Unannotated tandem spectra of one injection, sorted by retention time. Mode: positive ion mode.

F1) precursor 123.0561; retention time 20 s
1) 102.3445[617]
2) 123.0559[10000]

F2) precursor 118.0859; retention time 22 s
1) 99.0827[1092]
2) 118.0867[10000]

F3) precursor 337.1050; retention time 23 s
1) 89.0598[737]
2) 112.9899[609]
3) 135.0088[641]
4) 155.0088[513]
5) 183.0449[513]
6) 213.9266[641]
7) 233.0312[641]
8) 249.9386[865]
9) 277.2178[737]
10) 282.9049[1475]
11) 291.1225[801]
12) 314.8816[1025]
13) 331.1639[705]
14) 331.2040[673]
15) 332.2223[641]
16) 334.9554[801]
17) 335.1728[1218]
18) 337.1068[10000]

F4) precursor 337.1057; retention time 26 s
1) 126.0528[417]
2) 149.0116[1099]
3) 198.9060[871]
4) 201.0418[530]
5) 207.8735[568]
6) 211.7633[909]
7) 233.8353[871]
8) 235.9127[682]
9) 239.0394[909]
10) 244.9891[1136]
11) 246.9446[871]
12) 249.9265[1099]
13) 262.9432[1136]
14) 319.8089[606]
15) 328.3950[1439]
16) 331.3792[871]
17) 335.1663[644]
18) 335.2115[1174]
19) 337.1046[10000]

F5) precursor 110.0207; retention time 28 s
1) 87.0043[10000]
2) 96.0093[7227]
3) 98.0151[1503]
4) 99.0121[4739]

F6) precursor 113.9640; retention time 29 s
1) 91.9461[759]
2) 101.5287[2722]
3) 103.5104[3608]
4) 113.9645[10000]

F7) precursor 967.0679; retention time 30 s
1) 237.9500[728]
2) 245.9309[557]
3) 247.9279[514]
4) 302.9691[750]
5) 309.1507[578]
6) 324.9240[450]
7) 341.7951[450]
8) 440.9186[600]
9) 485.9367[643]
10) 488.0437[685]
11) 531.9463[600]
12) 536.7202[428]
13) 563.0924[514]
14) 582.8087[664]
15) 628.8182[428]
16) 646.9144[535]
17) 680.8882[428]
18) 697.4037[535]
19) 774.8612[814]
20) 789.9902[1564]
21) 794.9122[685]
22) 837.3368[493]
23) 872.0315[514]
24) 914.3734[450]
25) 922.0047[10000]
26) 923.0082[2399]
27) 924.0065[514]
28) 962.9816[557]

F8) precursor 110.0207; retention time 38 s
1) 86.0072[3518]
2) 87.0008[10000]
3) 96.0094[8706]
4) 98.9941[3889]
5) 99.0112[2500]
6) 107.0184[2871]
7) 110.0195[5000]

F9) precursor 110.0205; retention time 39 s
1) 87.0039[6216]
2) 95.8945[6758]
3) 96.0119[8921]
4) 98.0149[5137]
5) 99.0096[10000]
6) 105.0182[7837]
7) 106.0141[6216]

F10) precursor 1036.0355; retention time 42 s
1) 115.0373[3711]
2) 116.0348[1099]
3) 126.9947[871]
4) 281.9292[909]
5) 440.3201[909]
6) 483.2607[1628]
7) 492.3551[985]
8) 517.6956[757]
9) 526.4988[4204]
10) 557.5352[1364]
11) 572.5403[4507]
12) 576.9054[909]
13) 723.5543[947]
14) 743.2538[757]
15) 789.6533[606]
16) 803.3245[606]
17) 806.2533[1364]
18) 832.6806[909]
19) 845.5789[757]
20) 922.0134[1970]
21) 943.8221[1364]
22) 943.9026[2122]
23) 943.9948[10000]
24) 944.9876[2008]
25) 946.0525[833]
26) 946.9700[720]
27) 949.4514[644]
28) 1017.0445[795]

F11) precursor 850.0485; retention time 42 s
1) 227.0144[583]
2) 233.9758[408]
3) 245.9287[466]
4) 346.0300[835]
5) 410.8834[427]
6) 430.6821[641]
7) 431.9471[699]
8) 465.8983[486]
9) 472.9534[446]
10) 475.1477[718]
11) 517.8083[486]
12) 529.7850[486]
13) 619.9018[602]
14) 650.7570[524]
15) 659.0486[524]
16) 675.9777[815]
17) 735.7444[466]
18) 763.1240[408]
19) 807.9216[408]
20) 808.0007[10000]
21) 809.0095[1554]
22) 809.8746[427]
23) 850.0422[1962]

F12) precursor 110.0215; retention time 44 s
1) 87.0039[6245]
2) 96.0090[10000]
3) 99.0116[1512]
4) 105.0127[1366]
5) 108.0216[1219]

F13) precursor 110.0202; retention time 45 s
1) 87.0047[10000]
2) 88.0221[1755]
3) 93.0185[3206]
4) 96.0096[7021]
5) 96.9343[1145]
6) 98.8675[1069]
7) 99.0166[7402]
8) 99.9506[1221]
9) 110.0207[2443]

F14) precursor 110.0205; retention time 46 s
1) 75.0091[2266]
2) 77.9979[1719]
3) 79.0188[1875]
4) 87.0045[10000]
5) 93.0154[2266]
6) 96.0112[6562]
7) 98.0123[1797]
8) 99.0159[1719]

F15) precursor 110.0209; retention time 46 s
1) 87.0043[10000]
2) 90.9453[3076]
3) 96.0102[6309]
4) 98.0199[6152]
5) 99.0173[3999]
6) 103.9962[5229]

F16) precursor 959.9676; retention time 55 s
1) 80.9463[762]
2) 281.0908[1031]
3) 322.3635[1570]
4) 385.4035[1345]
5) 572.8245[628]
6) 601.9577[1166]
7) 642.9439[673]
8) 668.2843[1121]
9) 701.7146[1436]
10) 724.3084[673]
11) 757.2272[1031]
12) 765.4464[1121]
13) 780.7553[1659]
14) 795.6017[718]
15) 807.4498[807]
16) 819.5841[1076]
17) 832.1945[538]
18) 900.8237[1076]
19) 903.0320[942]
20) 921.9764[807]
21) 957.9939[852]
22) 959.9669[10000]

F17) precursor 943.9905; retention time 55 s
1) 268.9061[555]
2) 313.3632[889]
3) 332.7676[472]
4) 333.0890[389]
5) 334.0225[389]
6) 438.1712[1055]
7) 561.7753[667]
8) 571.9930[944]
9) 588.8618[528]
10) 648.3083[611]
11) 660.0909[389]
12) 693.4327[500]
13) 714.3394[305]
14) 760.7332[472]
15) 781.1985[639]
16) 791.7051[500]
17) 794.2710[583]
18) 801.6918[639]
19) 831.9993[528]
20) 861.8606[417]
21) 881.9785[806]
22) 898.0042[722]
23) 921.9888[778]
24) 923.0449[444]
25) 943.9907[10000]

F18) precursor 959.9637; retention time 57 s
1) 80.9495[1182]
2) 219.0586[1331]
3) 229.9213[591]
4) 234.9172[739]
5) 308.9874[1035]
6) 406.2776[837]
7) 472.8431[1281]
8) 498.4998[1331]
9) 499.9171[2266]
10) 500.9453[2020]
11) 550.8442[739]
12) 612.7528[640]
13) 613.9539[985]
14) 621.8825[1232]
15) 666.0847[739]
16) 676.2730[1281]
17) 677.8469[1428]
18) 686.2659[936]
19) 728.7990[788]
20) 739.9021[936]
21) 753.7273[1331]
22) 779.9938[739]
23) 815.7789[887]
24) 922.0117[3301]
25) 937.3508[788]
26) 943.6642[837]
27) 957.9999[2413]
28) 959.9673[10000]

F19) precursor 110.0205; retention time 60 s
1) 81.0072[1613]
2) 86.9861[2178]
3) 87.0013[887]
4) 96.0098[10000]
5) 99.0134[2178]
6) 100.0461[1774]

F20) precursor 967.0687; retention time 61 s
1) 218.9170[699]
2) 374.9544[1522]
3) 395.7488[741]
4) 423.8155[988]
5) 545.9543[1152]
6) 565.9486[1111]
7) 586.8578[864]
8) 627.4174[1482]
9) 630.8409[1152]
10) 646.7071[947]
11) 659.8342[741]
12) 677.9741[1893]
13) 680.7177[782]
14) 704.7828[823]
15) 735.0009[1070]
16) 764.8340[905]
17) 787.5198[1111]
18) 790.9870[988]
19) 796.8554[782]
20) 808.6329[988]
21) 810.5913[782]
22) 814.7680[741]
23) 831.1310[1152]
24) 867.4125[782]
25) 921.9205[782]
26) 922.0102[10000]
27) 922.7154[1276]
28) 923.0154[3416]

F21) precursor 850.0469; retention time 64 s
1) 115.0413[909]
2) 173.9806[792]
3) 344.8984[645]
4) 348.9771[616]
5) 411.9417[499]
6) 523.9663[587]
7) 528.7582[645]
8) 539.8218[557]
9) 543.9688[1642]
10) 575.9476[880]
11) 581.6486[997]
12) 582.7941[821]
13) 638.4716[704]
14) 667.8235[587]
15) 668.3692[557]
16) 674.7491[939]
17) 675.9788[704]
18) 677.1962[587]
19) 695.0035[704]
20) 706.1881[528]
21) 721.7193[616]
22) 781.8969[821]
23) 787.7446[939]
24) 807.9267[1085]
25) 807.9935[10000]
26) 808.9952[2170]
27) 809.9998[733]
28) 850.0572[3694]

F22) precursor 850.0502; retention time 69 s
1) 245.9484[545]
2) 250.9291[1025]
3) 300.9352[1410]
4) 358.9987[801]
5) 390.8456[897]
6) 451.9386[1250]
7) 452.9487[609]
8) 460.9400[545]
9) 502.4355[994]
10) 524.8588[1218]
11) 563.9824[545]
12) 581.7974[1122]
13) 602.9197[609]
14) 634.3839[994]
15) 645.7668[833]
16) 646.5285[994]
17) 660.9628[673]
18) 672.2910[769]
19) 675.9854[1794]
20) 676.9681[769]
21) 734.5121[897]
22) 755.9848[833]
23) 807.8528[1443]
24) 807.9980[10000]
25) 808.8879[577]
26) 808.9266[577]
27) 809.0289[833]
28) 850.0398[3301]

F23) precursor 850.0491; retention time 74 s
1) 254.9603[787]
2) 317.9409[824]
3) 319.9248[1385]
4) 320.9816[1161]
5) 337.9673[1236]
6) 340.6567[749]
7) 344.0541[1385]
8) 365.9435[899]
9) 451.9476[1461]
10) 464.8680[749]
11) 467.9756[787]
12) 516.8102[1273]
13) 527.8677[861]
14) 536.7797[824]
15) 594.1974[824]
16) 618.6514[974]
17) 662.8084[974]
18) 675.9982[1423]
19) 676.9661[824]
20) 682.4827[787]
21) 695.9648[899]
22) 735.8749[1124]
23) 797.3809[1236]
24) 801.2819[1124]
25) 802.3312[824]
26) 807.9937[10000]
27) 809.0005[2059]
28) 850.0411[5654]

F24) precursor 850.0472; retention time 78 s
1) 115.0382[654]
2) 171.0492[623]
3) 215.9585[1028]
4) 245.9385[779]
5) 335.1784[685]
6) 413.9485[903]
7) 436.7730[966]
8) 442.0775[717]
9) 483.7784[1059]
10) 520.8028[779]
11) 524.1586[810]
12) 543.9700[779]
13) 547.9861[623]
14) 576.2687[1059]
15) 577.3021[1121]
16) 604.7280[654]
17) 606.8321[841]
18) 635.9940[592]
19) 664.5654[654]
20) 676.0040[623]
21) 699.2997[529]
22) 703.3214[592]
23) 741.2755[717]
24) 781.4680[997]
25) 807.9166[1121]
26) 807.9965[10000]
27) 809.0090[2430]
28) 850.0526[3457]

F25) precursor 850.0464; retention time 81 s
1) 193.9986[739]
2) 215.9779[739]
3) 226.9361[906]
4) 238.0236[638]
5) 256.9571[671]
6) 276.0612[1276]
7) 287.0196[839]
8) 407.3565[772]
9) 411.9440[1174]
10) 507.9499[638]
11) 533.1599[671]
12) 543.9456[772]
13) 571.7948[806]
14) 574.8327[671]
15) 583.9767[638]
16) 606.3948[705]
17) 643.8231[1376]
18) 649.6104[638]
19) 655.9703[1410]
20) 669.7393[973]
21) 671.2109[739]
22) 675.9766[1174]
23) 693.9951[739]
24) 715.7469[939]
25) 772.7432[872]
26) 790.9609[839]
27) 808.0040[10000]
28) 850.0554[1980]

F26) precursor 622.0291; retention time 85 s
1) 182.9729[239]
2) 208.9886[282]
3) 229.9164[222]
4) 240.8952[290]
5) 243.9404[307]
6) 245.9365[256]
7) 247.9174[256]
8) 269.9408[231]
9) 274.9249[376]
10) 274.9654[222]
11) 287.9501[265]
12) 312.9388[273]
13) 351.9612[623]
14) 352.8772[290]
15) 393.9628[555]
16) 413.9472[231]
17) 419.9831[239]
18) 426.9517[265]
19) 455.9837[427]
20) 477.9938[564]
21) 498.4518[393]
22) 539.0058[265]
23) 540.0088[1204]
24) 542.1809[273]
25) 552.1617[265]
26) 558.0139[231]
27) 561.1459[231]
28) 622.0273[10000]

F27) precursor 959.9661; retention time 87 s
1) 165.0526[954]
2) 183.0716[1412]
3) 275.0909[1107]
4) 325.9855[725]
5) 439.5213[1183]
6) 458.8840[801]
7) 469.3201[764]
8) 509.4883[1298]
9) 512.7872[801]
10) 548.4353[725]
11) 558.9680[725]
12) 560.7977[725]
13) 564.8959[764]
14) 577.7462[954]
15) 610.9030[878]
16) 613.3477[1030]
17) 662.8401[801]
18) 677.9803[1985]
19) 692.9426[1221]
20) 716.3779[992]
21) 736.6959[764]
22) 739.6472[878]
23) 781.7772[1183]
24) 858.7237[764]
25) 869.3597[840]
26) 922.0044[764]
27) 957.9920[2595]
28) 959.9745[10000]

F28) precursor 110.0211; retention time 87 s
1) 87.0051[9854]
2) 89.9156[3503]
3) 89.9999[1970]
4) 96.0095[10000]
5) 97.0104[2554]
6) 98.0172[2482]
7) 99.0124[7007]
8) 108.0203[2482]

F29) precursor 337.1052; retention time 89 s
1) 132.0079[580]
2) 135.0258[580]
3) 149.1035[580]
4) 164.9433[638]
5) 169.0177[1044]
6) 190.9568[551]
7) 192.9718[1188]
8) 228.9062[667]
9) 229.9451[464]
10) 246.9253[696]
11) 254.8573[348]
12) 255.9239[493]
13) 268.9965[551]
14) 271.7613[580]
15) 279.2471[551]
16) 293.1825[406]
17) 313.9248[638]
18) 319.7631[464]
19) 337.1051[10000]

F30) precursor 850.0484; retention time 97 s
1) 115.0377[540]
2) 260.9463[540]
3) 273.9841[565]
4) 337.9552[540]
5) 348.9330[565]
6) 368.9382[614]
7) 390.9914[712]
8) 402.9271[688]
9) 413.2803[688]
10) 418.7350[565]
11) 441.0115[614]
12) 457.2997[958]
13) 471.9614[614]
14) 495.6946[540]
15) 556.8044[688]
16) 610.7758[934]
17) 621.2523[639]
18) 659.7976[737]
19) 671.1661[565]
20) 675.9772[565]
21) 693.9537[540]
22) 745.5250[958]
23) 788.7565[540]
24) 807.8831[762]
25) 807.9937[10000]
26) 808.9809[860]
27) 809.9921[565]
28) 850.0521[2998]

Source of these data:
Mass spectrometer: maXis
Study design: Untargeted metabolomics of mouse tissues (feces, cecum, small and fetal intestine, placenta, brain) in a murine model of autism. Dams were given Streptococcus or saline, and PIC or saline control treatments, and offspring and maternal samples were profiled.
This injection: run type: blank
Dataset: CalTech murine model autism study
Tags: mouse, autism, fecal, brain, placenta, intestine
